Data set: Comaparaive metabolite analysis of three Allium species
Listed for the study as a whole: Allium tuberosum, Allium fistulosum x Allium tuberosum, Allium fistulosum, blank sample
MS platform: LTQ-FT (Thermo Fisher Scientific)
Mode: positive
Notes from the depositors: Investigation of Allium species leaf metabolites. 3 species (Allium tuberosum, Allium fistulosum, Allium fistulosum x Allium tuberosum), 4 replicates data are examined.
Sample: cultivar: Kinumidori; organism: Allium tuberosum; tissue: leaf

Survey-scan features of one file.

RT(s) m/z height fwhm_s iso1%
2077 814.641 2.5e5 17 -
2077 814.441 2.2e5 20 19
2077 815.042 1.5e5 15 -
2077 814.240 1.3e5 20 71
2079 1004.320 4.4e5 19 96
2079 1338.425 4.1e5 22 227
2079 1017.800 2.7e5 20 79
2079 814.842 2.4e5 19 -
2079 1004.069 2.3e5 15 -
2079 282.101 1.6e5 51 -
2081 1017.549 1.5e5 19 179
2083 235.181 4.1e5 20 15
2087 332.280 6.1e5 9 21
2090 241.074 3.2e5 7 -
2101 241.074 3.3e5 24 6
2104 241.075 3.0e5 13 7
2104 282.101 1.4e5 9 -
2106 332.280 5.1e5 21 -
2110 609.291 1.2e5 138 -
2113 224.012 1.2e5 68 -
2122 235.181 3.7e5 20 -
2124 1201.902 3.9e5 18 81
2124 241.074 3.7e5 24 -
2124 972.506 3.0e5 18 16
2124 972.706 2.8e5 18 -
2124 972.907 2.1e5 20 -
2124 1215.380 1.9e5 20 75
2124 1215.130 1.7e5 20 125
2124 972.105 1.4e5 16 90
2126 1201.652 2.5e5 18 132
2126 972.305 2.2e5 20 37
2128 559.216 1.3e5 14 29
2140 241.074 3.2e5 16 5
2141 318.300 1.3e6 9 22
2146 235.180 3.8e5 22 -
2158 315.093 4.2e5 60 -
2166 599.410 1.3e5 35 35
2173 235.181 4.3e5 23 15
2177 677.374 4.3e5 10 36
2181 235.181 4.0e5 16 16
2187 235.181 3.8e5 10 17
2191 617.420 1.3e5 11 35
2196 235.181 3.2e5 10 -
2199 253.086 4.1e6 5 5
2203 505.164 1.6e6 10 47
2204 253.086 7.3e6 12 2
2204 254.089 1.2e6 12 5
2204 639.258 1.9e5 10 56
2206 489.122 2.4e5 10 -
2206 237.043 2.1e5 10 -
2206 861.358 1.6e5 15 56
2206 249.206 1.5e5 8 -
2206 266.232 1.5e5 5 -
2208 235.181 3.2e5 7 -
2211 237.044 1.9e5 13 -
2213 266.233 1.9e5 6 23
2214 249.206 2.0e5 13 16
2216 266.233 2.1e5 18 21
2219 235.180 4.0e5 8 17
2224 237.044 7.2e5 8 12
2224 473.080 1.9e5 10 22
2224 316.285 1.5e5 13 28
2224 249.206 1.3e5 17 -
2226 518.324 2.0e5 10 27
2227 237.044 6.0e5 7 15
2227 315.094 4.1e5 12 -
2242 315.094 4.5e5 13 -
2242 235.181 4.2e5 22 15
2249 315.093 4.9e5 32 -
2249 235.180 4.3e5 19 -
2259 315.093 5.0e5 23 -
2274 235.181 4.4e5 23 -
2278 235.181 4.0e5 10 -
2288 235.181 4.6e5 11 -
2297 315.094 5.4e5 11 -
2310 235.181 4.6e5 24 2
2319 599.410 1.1e6 15 36
2320 315.094 5.3e5 8 -
2320 235.181 4.5e5 22 -
2322 599.401 1.9e5 18 -
2331 315.093 5.6e5 27 22
2347 235.181 4.2e5 9 11
2347 615.405 2.1e5 14 29
2349 478.293 1.7e5 11 34
2352 235.180 4.9e5 13 10
2360 235.181 4.5e5 9 -
2363 315.094 5.4e5 9 -
2363 520.340 2.0e5 11 39
2375 235.181 4.6e5 10 -
2392 609.291 1.2e5 230 -
2396 315.094 6.7e5 12 -
2396 235.181 4.6e5 17 -
2402 315.093 6.1e5 63 -
2404 235.181 4.7e5 24 -
2414 1102.822 1.5e5 19 21
2420 235.181 4.9e5 23 -
2430 235.181 4.8e5 12 16
2448 415.212 3.9e5 11 38
2448 1023.489 2.4e5 13 73
2448 316.093 1.6e5 115 -
2448 432.239 1.4e5 11 33
2448 790.244 1.2e5 13 34
2449 463.131 2.3e5 196 29
2453 235.181 5.5e5 7 -
2455 515.322 9.7e5 11 22
2455 497.312 7.0e5 11 24
2455 532.349 2.0e5 13 37
2455 542.282 1.7e5 9 46
2455 1029.640 1.5e5 9 69
2455 353.269 1.3e5 11 -
2456 235.181 5.8e5 24 -
2472 315.093 7.0e5 65 -
2474 235.181 4.8e5 10 -
2479 1057.096 1.3e5 112 -
2483 235.181 5.5e5 32 -
2486 315.093 7.4e5 34 22
2486 463.131 2.3e5 33 -
2488 599.411 1.6e6 11 35
2488 599.401 3.1e5 11 -
2490 1056.595 2.0e5 99 -
2492 1056.344 1.6e5 107 -
2493 515.322 2.2e5 13 20
2495 609.292 1.2e5 268 -
2499 1056.845 1.7e5 101 15
2505 315.094 6.4e5 8 -
2507 463.133 2.4e5 10 -
2507 609.272 2.1e5 65 -
2507 496.340 1.2e5 10 39
2513 315.094 6.9e5 8 -
2521 463.131 2.7e5 28 28
2525 235.181 5.4e5 19 14
2527 316.096 1.6e5 27 6
2527 390.112 1.1e5 20 -
2534 315.093 7.3e5 20 -
2540 599.411 2.4e5 14 36
2555 463.131 3.1e5 46 -
2563 235.181 5.9e5 51 2
2563 540.614 1.3e5 294 -
2574 584.410 2.3e5 13 -
2575 583.415 4.0e6 13 47
2588 463.131 3.0e5 30 -
2591 380.034 2.3e5 10 -
2598 235.181 6.3e5 35 -
2600 1138.011 1.9e5 47 -
2602 1137.009 1.5e5 42 183
2604 1137.677 2.6e5 44 -
2604 390.112 1.1e5 14 -
2615 621.272 1.0e6 80 31
2617 389.112 4.1e5 315 29
2617 621.262 1.7e5 76 29
2619 1241.540 3.9e5 58 80
2626 380.034 2.3e5 7 -
2633 235.181 5.9e5 13 -
2633 463.131 3.2e5 36 -
2642 376.039 6.9e5 11 -
2642 463.131 3.4e5 23 29
2642 380.034 2.2e5 9 -
2647 235.181 6.8e5 23 -
2661 390.112 1.2e5 30 -
2666 463.132 3.6e5 11 -
2668 376.040 6.9e5 7 -
2668 235.181 6.3e5 11 -
2674 390.112 1.2e5 20 -
2689 376.038 7.2e5 921 -
2689 235.181 6.7e5 36 -
2696 380.033 2.4e5 13 20
2710 463.132 4.1e5 44 -
2710 753.554 1.7e5 89 49
2710 390.112 1.4e5 73 -
2712 235.181 6.2e5 7 -
2712 591.500 1.3e5 87 39
2721 1139.658 1.3e5 123 70
2723 235.181 7.3e5 8 15
2727 235.181 7.6e5 19 14
2727 601.427 2.5e5 11 37
2732 235.181 7.7e5 22 -
2732 379.039 1.3e5 35 -
2740 376.039 8.6e5 26 -
2741 235.181 7.2e5 7 -
2751 235.181 6.5e5 7 -
2754 937.593 1.0e6 84 54
2754 376.039 9.4e5 53 11
2754 614.477 1.5e5 82 21
2754 1118.731 1.3e5 73 -
2754 775.555 1.1e5 75 51
2756 380.033 3.2e5 60 -
2758 775.539 1.4e6 86 49
2758 654.512 1.5e5 82 -
2763 389.113 5.3e5 25 -
2763 758.572 3.9e5 178 40
2763 954.620 2.5e5 106 56
2769 613.485 2.0e6 82 -
2769 390.113 1.4e5 33 -
2771 235.181 6.6e5 20 -
2771 775.522 1.8e5 80 -
2774 614.488 8.2e5 84 21
2774 613.495 1.7e5 82 42
2774 1101.703 1.5e5 122 73
2774 968.637 1.4e5 44 49
2776 613.474 3.5e5 82 -
2778 937.569 1.3e5 82 -
2780 389.113 5.3e5 29 -
2781 235.181 6.2e5 5 15
2783 380.033 2.8e5 11 -
2785 235.181 6.9e5 11 14
2791 380.033 2.9e5 7 -
2798 376.039 9.0e5 22 -
2798 235.181 7.1e5 7 -
2798 389.112 4.8e5 20 27
2803 583.417 1.8e5 11 41
2807 380.033 2.5e5 56 -
2818 379.040 1.1e5 22 -
2820 235.181 7.6e5 38 15
2827 235.181 7.3e5 7 -
2840 235.181 8.2e5 7 14
2842 380.034 2.3e5 14 -
2843 235.181 8.0e5 17 15
2852 235.181 7.4e5 7 17
2853 380.034 2.3e5 16 -
2863 235.181 7.4e5 6 1
2869 376.039 7.5e5 24 -
2871 601.427 8.6e5 52 -
2871 235.181 7.7e5 6 -
2872 601.417 1.6e5 56 47
2876 602.431 3.7e5 54 -
2883 235.181 7.7e5 10 16
2887 376.039 7.7e5 8 2
2888 380.034 2.4e5 10 19
2888 379.039 1.2e5 37 -
2890 235.181 8.2e5 31 15
2896 380.034 2.2e5 10 -
2899 235.181 7.7e5 6 -
2899 376.039 7.5e5 13 -
2903 609.293 1.2e5 14 27
2915 376.038 7.7e5 24 -
2917 235.181 8.5e5 13 -
2927 235.181 8.4e5 5 -
2927 376.039 8.0e5 23 -
2927 379.039 1.2e5 20 -
2929 380.033 2.6e5 25 -
2941 235.181 9.1e5 25 12
2941 463.132 5.1e5 322 26
2941 716.526 1.3e5 148 -
2942 537.151 2.1e5 543 -
2952 379.039 1.3e5 34 -
2955 660.426 1.2e5 16 33
2957 235.181 8.7e5 22 12
2959 380.033 2.6e5 56 18
2959 236.184 1.3e5 9 -
2965 376.039 8.4e5 40 -
2965 380.034 2.5e5 21 -
2966 235.181 8.3e5 8 -
2971 601.417 1.9e5 27 49
2974 601.427 1.1e6 25 45
2977 617.423 1.5e5 31 42
2978 599.412 2.9e5 40 35
2981 235.181 8.6e5 13 15
2983 379.039 1.2e5 13 -
2990 780.540 1.5e5 85 -
2999 376.039 8.3e5 21 -
2999 380.033 2.7e5 12 -
2999 782.564 1.5e5 83 -
2999 236.184 1.3e5 11 -
2999 379.039 1.2e5 14 -
3005 780.557 1.3e6 83 48
3005 378.037 7.6e5 11 -
3008 235.181 8.7e5 8 -
3010 615.407 1.2e5 35 -
3016 235.181 8.8e5 37 -
3016 380.033 2.7e5 76 -
3019 619.439 1.4e5 11 48
3021 602.431 1.3e5 26 20
3025 601.428 3.1e5 24 -
3025 379.040 1.2e5 31 -
3027 376.039 8.4e5 26 -
3027 236.185 1.3e5 6 -
3034 1140.664 2.3e5 362 41
3034 236.184 1.4e5 38 -
3041 235.181 9.1e5 18 15
3041 376.039 8.6e5 23 -
3042 379.040 1.3e5 18 7
3047 235.181 9.4e5 18 -
3051 235.181 8.7e5 11 -
3059 1139.661 3.4e5 360 -
3064 376.039 8.5e5 20 -
3067 378.036 7.1e5 8 -
3067 691.445 1.6e5 19 39
3068 235.181 9.0e5 8 -
3068 726.483 1.4e5 22 50
3071 235.181 9.2e5 6 -
3075 379.039 1.2e5 38 -
3076 235.181 9.4e5 7 15
3076 376.039 8.6e5 19 -
3076 619.439 3.8e5 15 43
3078 617.423 1.7e5 16 35
3080 235.181 9.2e5 15 16
3093 235.181 9.4e5 35 2
3104 554.178 2.1e5 362 -
3109 609.281 1.5e6 1835 33
3109 609.272 2.7e5 645 31
3110 379.040 1.2e5 33 -
3113 235.181 8.8e5 16 15
3113 380.035 2.2e5 10 22
3117 380.033 2.7e5 50 -
3123 702.217 1.8e5 292 -
3137 236.185 1.2e5 7 13
3142 1123.687 4.8e5 166 65
3142 236.184 1.4e5 10 11
3144 378.036 6.5e5 23 -
3144 380.034 2.3e5 7 -
3152 235.181 9.1e5 36 15
3152 380.033 2.5e5 31 -
3152 379.039 1.2e5 7 -
3159 956.637 1.2e5 23 54
3161 380.033 2.3e5 85 -
3161 615.501 1.2e5 22 37
3164 617.423 1.6e5 15 41
3165 376.039 6.5e5 31 -
3165 1215.567 2.3e5 25 77
3167 236.184 1.4e5 44 -
3178 1213.587 1.3e6 19 83
3178 608.286 6.0e5 23 -
3178 1213.542 2.6e5 17 84
3180 607.291 1.3e7 23 33
3180 608.308 3.8e5 26 16
3180 378.036 3.3e5 9 -
3180 608.317 1.4e5 26 18
3182 235.181 6.6e5 9 -
3190 378.036 4.4e5 7 -
3193 1215.572 1.3e5 10 82
3196 583.417 3.6e5 19 42
3200 599.411 3.8e6 14 44
3200 599.402 6.8e5 14 35
3200 601.427 2.2e5 15 47
3204 599.422 2.9e5 15 -
3204 599.431 1.2e5 15 -
3205 378.036 5.1e5 17 2
3207 235.181 8.3e5 27 13
3210 615.501 1.4e5 17 36
3212 376.039 6.0e5 25 12
3213 794.584 1.7e5 25 51
3218 235.181 8.0e5 15 13
3221 615.408 1.9e5 29 40
3222 602.431 1.2e5 15 22
3224 599.411 5.7e6 18 42
3224 600.405 3.2e5 21 28
3234 617.423 3.9e5 19 40
3236 236.184 1.2e5 17 11
3239 376.039 6.0e5 23 -
3244 1139.663 2.6e5 73 70
3245 378.036 5.1e5 30 -
3253 378.036 5.7e5 14 17
3254 235.181 8.9e5 35 15
3254 376.039 7.1e5 26 -
3254 1123.687 4.7e5 74 63
3259 380.033 2.0e5 50 -
3284 235.181 8.5e5 29 -
3286 629.197 1.2e5 72 -
3287 235.181 8.1e5 7 15
3292 642.214 1.6e5 74 -
3294 628.198 3.1e5 78 -
3299 235.181 8.2e5 10 -
3303 380.033 4.2e5 14 20
3304 376.038 1.2e6 11 14
3304 235.181 9.3e5 6 1
3304 609.272 5.3e5 56 30
3304 540.614 4.2e5 11 75
3304 810.403 2.6e5 18 88
3304 308.001 1.7e5 7 -
3304 236.184 1.4e5 21 -
3306 380.034 3.5e5 6 25
3307 235.181 7.5e5 6 1
3313 309.999 5.8e5 9 -
3313 376.040 3.2e5 9 -
3316 235.181 6.0e5 17 -
3322 308.001 9.1e5 48 10
3322 311.995 3.1e5 32 11
3324 610.276 1.4e5 28 -
3338 235.181 3.2e5 6 15
3348 235.181 3.5e5 7 -
3352 235.181 3.7e5 7 -
3355 308.002 7.7e5 9 13
3355 235.181 4.4e5 7 -
3355 311.995 3.0e5 18 11
3355 376.040 1.2e5 12 -
3359 814.999 1.3e5 9 -
3362 609.272 4.2e5 15 -
3362 235.181 3.5e5 12 18
3374 309.998 5.9e5 15 -
3376 235.181 3.8e5 18 1
3390 308.001 6.1e5 25 19
3393 309.998 9.4e5 12 -
3393 609.272 6.5e5 26 -
3395 235.181 4.9e5 12 14
3396 311.996 1.9e5 6 -
3405 311.996 1.6e5 9 -
3415 308.002 5.1e5 13 -
3417 235.181 2.6e5 6 -
